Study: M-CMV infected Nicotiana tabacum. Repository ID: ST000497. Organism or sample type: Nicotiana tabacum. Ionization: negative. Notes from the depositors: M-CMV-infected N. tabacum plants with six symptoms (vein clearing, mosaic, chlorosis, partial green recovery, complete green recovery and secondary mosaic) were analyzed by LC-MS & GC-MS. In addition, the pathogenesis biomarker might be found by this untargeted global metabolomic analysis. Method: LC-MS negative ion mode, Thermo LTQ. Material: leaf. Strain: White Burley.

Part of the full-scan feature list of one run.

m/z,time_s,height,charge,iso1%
327.2,194,2.0e3,-,-
765.0,194,1.9e3,1,50
237.0,194,1.3e3,-,-
459.1,194,1.2e3,-,-
274.7,194,1.0e3,-,-
405.3,194,9.7e2,-,-
807.2,194,8.7e2,1,57
629.0,194,7.2e2,-,-
467.4,194,1.6e3,1,22
276.2,194,8.6e2,-,-
485.3,194,8.0e2,-,-
684.5,195,2.0e3,1,63
557.2,195,1.7e3,-,-
597.4,195,1.5e3,-,-
333.1,195,1.5e3,-,-
571.2,195,1.3e3,1,46
573.3,195,1.1e3,-,-
416.3,195,8.9e2,-,-
693.2,195,8.8e2,-,-
657.3,195,3.9e3,-,-
598.2,195,3.1e3,1,42
720.3,195,1.8e3,1,30
348.5,195,1.4e3,-,-
236.4,195,1.2e3,-,-
558.2,195,1.0e3,-,-
567.5,195,8.1e2,-,-
742.4,195,7.5e2,-,-
302.2,195,7.1e2,-,-
705.5,195,6.7e2,-,-
315.2,196,4.9e3,1,24
413.2,196,3.6e3,1,26
382.1,196,1.9e3,-,-
981.3,196,9.9e2,1,50
365.3,196,9.5e2,-,-
272.2,196,7.3e2,-,-
266.7,196,9.1e2,-,-
383.1,196,8.3e2,-,-
731.2,197,5.8e3,1,41
451.3,197,1.5e3,-,-
347.2,197,1.1e3,-,-
730.6,197,9.0e2,-,-
753.1,197,6.7e2,-,-
578.8,197,6.7e2,-,-
357.2,197,1.4e3,-,-
272.5,197,8.4e2,-,-
475.4,198,1.2e3,-,-
818.3,198,9.0e2,-,-
907.0,198,8.9e2,-,-
252.3,198,7.0e2,-,-
518.9,199,1.4e3,-,-
174.1,199,8.7e2,-,-
521.1,199,5.1e3,1,25
381.2,199,4.7e3,-,-
425.2,199,1.1e3,-,-
372.4,199,6.5e2,-,-
178.2,199,1.8e3,-,-
520.3,199,8.4e2,-,-
588.5,199,6.6e2,-,-
208.1,200,3.9e3,-,-
429.1,200,2.1e3,1,27
675.4,200,8.8e2,-,-
682.0,200,8.6e2,-,-
453.2,200,7.1e2,-,-
493.3,200,7.1e2,-,-
330.2,200,1.2e3,-,-
400.7,200,1.2e3,-,-
323.2,200,1.1e3,1,34
403.4,200,7.2e2,-,-
319.6,200,7.0e2,-,-
457.4,200,7.0e2,-,-
804.2,201,3.0e3,-,-
415.3,201,2.5e3,-,-
401.3,201,2.3e3,-,-
700.4,201,3.0e3,1,60
481.3,201,1.1e3,-,-
604.5,201,8.9e2,-,-
580.5,201,7.5e2,-,-
441.5,202,1.4e3,-,-
520.8,202,3.1e3,1,27
249.1,202,2.9e3,-,-
322.2,202,1.5e3,-,-
267.1,202,1.0e3,-,-
477.3,202,7.6e2,-,-
370.4,202,7.4e2,-,-
215.1,203,1.7e3,-,-
480.4,203,1.2e3,-,-
869.4,203,8.5e2,1,86
435.4,203,8.3e2,-,-
412.4,203,7.0e2,-,-
461.3,203,6.9e2,-,-
325.2,203,6.6e2,-,-
439.3,203,1.5e3,-,-
479.4,203,1.3e3,-,-
265.2,203,1.1e3,-,-
385.1,203,9.7e2,-,-
507.4,203,9.4e2,-,-
196.1,203,8.3e2,-,-
487.1,203,7.4e2,-,-
312.8,203,7.3e2,-,-
280.3,203,6.7e2,-,-
223.1,204,3.3e3,1,20
197.0,204,3.0e3,-,-
447.3,204,2.3e3,-,-
300.3,204,1.4e3,-,-
559.3,204,1.3e3,-,-
285.2,204,1.1e3,-,-
342.5,204,1.1e3,-,-
686.3,204,6.9e2,-,-
759.9,204,6.9e2,-,-
392.3,204,6.7e2,-,-
431.2,204,4.8e3,1,32
314.9,204,1.2e3,-,-
416.2,204,8.4e2,-,-
391.3,205,9.4e2,-,-
346.3,205,8.2e2,-,-
273.0,205,8.0e2,-,-
790.0,205,7.0e2,-,-
345.3,205,1.4e3,-,-
379.1,205,1.2e3,-,-
240.0,205,1.1e3,-,-
206.2,205,9.8e2,-,-
217.0,205,8.5e2,-,-
334.3,205,7.7e2,-,-
478.6,205,6.7e2,-,-
819.2,206,1.8e3,1,57
282.3,206,8.6e2,-,-
474.4,206,7.9e2,-,-
445.1,206,7.2e2,-,-
428.4,206,6.9e2,-,-
819.4,206,2.4e3,1,43
202.1,206,1.1e3,-,-
266.6,206,1.0e3,-,-
523.3,206,7.6e2,-,-
237.2,206,6.9e2,-,-
979.3,207,1.3e3,1,52
569.2,207,1.2e3,1,49
673.4,207,9.2e2,-,-
622.8,207,6.6e2,-,-
263.2,207,3.6e3,-,-
264.3,207,1.2e3,-,-
921.1,207,9.6e2,-,-
350.8,207,7.2e2,-,-
243.1,208,4.9e3,-,-
245.0,208,4.8e3,-,-
859.3,208,9.9e2,1,35
532.4,208,9.1e2,-,-
491.1,208,8.2e2,-,-
627.4,208,7.6e2,-,-
709.5,208,7.3e2,-,-
513.1,208,6.7e2,-,-
343.3,208,5.1e3,1,21
453.9,208,1.2e3,-,-
599.2,208,8.9e2,-,-
425.2,208,7.3e2,-,-
539.3,208,6.9e2,-,-
597.6,208,6.8e2,-,-
325.5,208,6.6e2,-,-
317.2,209,3.2e3,-,-
411.2,209,3.1e3,1,28
402.2,209,1.8e3,-,-
404.1,209,1.7e3,1,37
403.2,209,8.8e2,-,-
485.3,209,7.6e2,-,-
453.1,209,7.3e2,-,-
487.6,209,6.8e2,-,-
954.3,209,3.6e3,1,58
330.3,209,1.2e3,-,-
463.3,209,1.0e3,1,48
519.1,210,4.8e3,1,24
252.0,210,1.3e3,-,-
578.7,210,8.6e2,-,-
233.1,210,8.2e2,-,-
760.2,210,8.0e2,1,56
560.4,210,7.0e2,-,-
759.6,210,6.9e2,-,-
142.1,210,5.3e3,-,-
315.2,210,2.6e3,1,32
516.6,210,1.4e3,-,-
355.1,210,1.3e3,-,-
236.9,210,1.0e3,-,-
140.1,210,9.7e2,-,-
548.8,210,9.4e2,-,-
514.3,210,9.4e2,-,-
525.2,210,7.4e2,-,-
444.4,211,2.9e3,-,-
231.0,211,1.2e3,-,-
364.3,211,9.2e2,-,-
517.4,211,8.2e2,-,-
715.5,211,8.0e2,-,-
298.3,211,7.4e2,-,-
472.5,211,6.9e2,-,-
605.4,211,6.6e2,-,-
625.2,211,4.5e3,1,43
601.1,211,2.0e3,1,34
549.4,211,2.0e3,1,42
295.2,211,1.5e3,-,-
287.2,211,1.1e3,-,-
647.4,211,9.0e2,-,-
390.4,211,8.9e2,-,-
603.1,211,8.4e2,-,-
